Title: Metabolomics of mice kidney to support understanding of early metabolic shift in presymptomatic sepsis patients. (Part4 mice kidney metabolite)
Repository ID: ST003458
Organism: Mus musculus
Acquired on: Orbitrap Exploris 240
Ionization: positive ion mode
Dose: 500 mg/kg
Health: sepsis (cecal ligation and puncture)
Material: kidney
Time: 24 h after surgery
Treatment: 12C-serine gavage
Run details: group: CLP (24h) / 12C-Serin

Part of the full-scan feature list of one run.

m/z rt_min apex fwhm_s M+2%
109.101 7.77 1.4e6 3 -
810.872 7.77 9.6e5 4 -
891.253 7.77 7.3e5 3 -
203.086 7.77 5.1e5 8 -
235.133 7.77 4.3e5 7 -
893.755 7.77 4.1e5 3 -
382.837 7.77 2.3e5 68 -
255.158 7.78 4.8e5 7 -
127.112 7.78 3.3e5 4 -
151.112 7.78 2.4e5 11 -
241.177 7.79 5.9e5 3 -
617.357 7.79 4.0e5 4 -
195.138 7.80 3.6e5 9 -
217.143 7.80 3.5e5 6 -
123.080 7.80 2.3e5 15 -
209.154 7.81 9.1e5 3 -
346.223 7.81 8.9e5 3 -
227.164 7.81 6.5e5 3 -
191.164 7.81 5.3e5 3 -
269.174 7.81 2.2e5 19 -
183.138 7.82 2.8e5 10 -
448.218 7.84 1.6e6 3 -
240.196 7.84 4.5e5 3 -
215.164 7.84 4.4e5 5 -
265.104 7.85 1.0e6 3 -
170.154 7.85 8.2e5 3 -
237.157 7.85 7.9e5 3 -
241.141 7.85 5.7e5 3 -
308.171 7.85 5.6e5 4 -
201.149 7.85 3.3e5 4 -
365.303 7.85 2.1e5 10 -
237.147 7.86 4.6e5 8 -
102.091 7.86 3.1e5 4 -
100.076 7.86 2.9e5 5 -
185.154 7.86 2.8e5 5 -
317.244 7.87 6.1e5 3 -
281.174 7.87 2.0e5 7 -
348.990 7.88 7.3e5 3 -
350.987 7.88 6.8e5 3 -
98.984 7.88 5.7e5 3 -
